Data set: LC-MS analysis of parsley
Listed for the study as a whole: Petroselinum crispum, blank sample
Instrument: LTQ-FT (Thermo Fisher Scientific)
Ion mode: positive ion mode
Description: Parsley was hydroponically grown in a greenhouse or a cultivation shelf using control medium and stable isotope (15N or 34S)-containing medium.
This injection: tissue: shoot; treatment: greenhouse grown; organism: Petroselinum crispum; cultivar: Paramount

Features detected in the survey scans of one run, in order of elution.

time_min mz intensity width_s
11.83 512.2485 4.7e4 12
11.83 184.0728 3.5e4 12
11.83 780.3749 3.5e4 12
11.83 220.7352 2.6e4 16
11.87 480.4441 1.2e5 19
11.87 690.6275 9.9e4 17
11.87 1104.9884 8.5e4 17
11.87 442.0088 8.0e4 14
11.87 334.8575 6.1e4 19
11.87 658.3176 6.0e4 11
11.87 683.3055 4.9e4 12
11.87 1227.7578 4.1e4 17
11.87 425.0086 3.7e4 19
11.87 460.4246 3.3e4 17
11.87 294.1427 3.0e4 14
11.87 539.6033 2.6e4 17
11.90 613.8942 1.3e5 19
11.90 552.5080 9.3e4 17
11.90 409.2676 6.9e4 18
11.90 502.2798 6.1e4 16
11.90 1004.5407 5.4e4 17
11.90 425.0136 3.4e4 28
11.90 460.4311 2.6e4 22
11.93 526.1900 9.1e4 19
11.93 581.5741 7.9e4 18
11.93 480.4350 5.6e4 43
11.93 613.8817 5.0e4 18
11.93 356.4558 4.3e4 19
11.93 442.0017 4.2e4 16
11.93 334.8531 3.4e4 12
11.93 315.7196 3.4e4 12
11.93 381.0388 3.3e4 24
11.93 581.5633 2.5e4 13
11.96 480.4503 1.1e5 9
11.96 690.6384 9.9e4 24
11.96 552.5160 8.3e4 7
11.96 503.1713 5.9e4 9
11.96 409.2787 5.6e4 33
11.96 356.4647 5.4e4 28
11.99 148.0599 1.1e5 5
11.99 409.2724 5.3e4 15
11.99 381.0478 4.6e4 28
11.99 502.2868 4.6e4 30
12.02 581.6157 1.1e5 25
12.02 491.2076 1.0e5 8
12.02 480.4688 6.6e4 9
12.02 552.5402 6.1e4 16
12.02 850.0367 5.6e4 18
12.02 442.0349 4.4e4 14
12.02 409.2904 3.8e4 13
12.06 650.0311 1.1e5 8
12.06 613.9229 8.7e4 8
12.06 736.7030 8.4e4 16
12.06 480.4632 8.0e4 16
12.06 388.1443 7.7e4 8
12.06 552.5298 7.1e4 11
12.06 295.1130 6.4e4 8
12.06 418.1548 4.4e4 8
12.06 356.4793 4.0e4 11
12.09 504.1554 6.2e4 12
12.09 543.1313 5.6e4 14
12.12 581.6251 1.0e5 14
12.12 650.0496 9.8e4 10
12.12 613.9317 7.8e4 22
12.12 736.7139 6.7e4 22
12.12 328.1234 5.7e4 12
12.12 409.2942 4.0e4 7
12.12 356.4824 3.9e4 8
12.12 381.0678 3.6e4 25
12.12 358.1338 3.1e4 8
12.12 315.7403 2.9e4 35
12.15 183.0856 8.2e4 7
12.15 309.1287 6.1e4 8
12.17 526.2222 1.1e5 21
12.17 221.0415 9.0e4 8
12.17 442.0285 4.8e4 18
12.17 325.1124 3.9e4 8
12.17 334.8704 3.7e4 12
12.17 343.1230 3.5e4 8
12.20 552.5347 6.0e4 11
12.23 362.1644 2.7e4 11
12.26 520.1864 4.5e4 14
12.29 650.0422 9.9e4 10
12.29 526.2293 9.3e4 15
12.29 581.6327 4.0e4 14
12.29 650.0602 3.2e4 16
12.29 480.4808 2.8e4 16
12.29 363.1492 2.8e4 22
12.32 266.1232 4.4e4 17
12.35 526.2016 1.2e5 17
12.35 581.5879 1.1e5 13
12.35 242.1234 9.9e4 21
12.35 650.0074 9.8e4 17
12.35 613.9003 7.9e4 34
12.35 200.1128 7.7e4 19
12.35 690.6312 7.0e4 15
12.35 552.5104 7.0e4 17
12.35 480.4460 6.9e4 8
12.35 184.0890 6.1e4 19
12.35 413.1051 4.9e4 13
12.35 850.0108 4.6e4 8
12.35 266.1229 4.5e4 13
12.35 381.0447 3.7e4 17
12.35 757.2355 3.5e4 10
12.35 789.3032 3.3e4 19
12.35 502.2834 3.3e4 19
12.35 1004.5580 3.2e4 23
12.35 920.8307 2.6e4 36
12.39 727.2253 9.5e4 11
12.39 242.1223 3.9e4 21
12.39 334.8699 3.5e4 11
12.42 581.5992 1.2e5 23
12.42 650.0195 1.0e5 19
12.42 480.4536 8.0e4 19
12.42 613.9102 7.8e4 26
12.42 552.5195 7.3e4 15
12.42 725.2102 7.2e4 21
12.42 736.6875 7.0e4 24
12.42 690.6441 6.8e4 19
12.42 200.1120 5.2e4 21
12.42 334.8639 4.4e4 15
12.42 356.4687 4.4e4 24
12.42 381.0503 3.8e4 24
12.42 920.8522 3.7e4 21
12.45 704.2810 5.0e4 15
12.45 850.0203 4.5e4 19
12.45 706.2962 3.6e4 11
12.45 334.8604 2.8e4 27
12.48 866.3340 8.2e4 17
12.48 581.6099 8.0e4 25
12.48 219.0265 6.2e4 15
12.48 204.0865 4.5e4 23
12.48 552.5386 4.2e4 13
12.48 409.2897 3.9e4 21
12.48 249.0371 3.9e4 11
12.48 334.8744 3.4e4 25
12.48 543.1200 3.0e4 15
12.48 545.1469 2.8e4 11
12.48 638.2133 2.7e4 13
12.51 885.2468 1.2e5 15
12.51 360.1497 9.7e4 13
12.51 669.2441 9.7e4 15
12.51 1026.3701 8.7e4 13
12.51 581.6164 7.5e4 11
12.51 723.1945 5.9e4 15
12.51 480.4673 5.8e4 15
12.51 705.1841 4.6e4 11
12.51 219.0254 3.9e4 19
12.51 386.1654 2.8e4 9
12.51 684.2553 2.7e4 15
12.54 343.1232 9.2e4 15
12.54 581.6030 7.4e4 9
12.54 526.2136 7.0e4 21
12.54 487.1654 6.8e4 11
12.54 864.3173 6.3e4 15
12.54 480.4580 5.8e4 61
12.54 690.6483 4.9e4 11
12.54 442.0220 4.0e4 19
12.54 346.1420 4.0e4 26
12.54 702.2654 3.3e4 17
12.54 381.0530 3.3e4 21
12.54 651.2444 3.1e4 15
12.54 334.8658 3.1e4 7
12.54 624.2334 2.8e4 9
12.57 681.2299 9.2e4 15
12.57 441.0999 3.1e4 21
12.60 332.1547 4.2e4 9
12.60 639.2337 2.7e4 13
12.64 659.2597 8.1e4 11
12.64 315.1283 7.6e4 17
12.64 857.2521 3.9e4 15
12.64 521.1932 3.4e4 19
12.64 462.1813 2.6e4 25
12.67 695.1997 3.1e4 15
12.67 491.1828 2.7e4 12
12.70 353.0841 9.8e4 15
12.70 332.1548 4.4e4 8
12.70 629.2490 3.9e4 13
12.73 1189.4320 4.2e4 13
12.76 242.1232 3.0e4 13
12.80 351.0685 7.6e4 7
12.80 323.0736 4.8e4 11
12.80 665.2605 4.0e4 9
12.80 330.1390 3.9e4 11
12.80 1105.0378 2.7e4 11
12.83 473.1972 3.6e4 7
12.83 665.1893 3.2e4 11
12.83 627.2336 2.8e4 11
12.85 255.0972 1.2e5 9
12.85 693.1837 5.7e4 9
12.85 526.1911 3.7e4 15
12.85 672.2547 3.1e4 7
12.85 295.1021 2.8e4 18
12.85 480.4372 2.6e4 24
12.88 276.1188 1.1e5 9
12.88 618.2346 1.1e5 9
12.88 1065.3102 6.9e4 10
12.88 519.1775 5.9e4 9
12.88 446.1865 3.3e4 12
12.88 783.2158 3.1e4 7
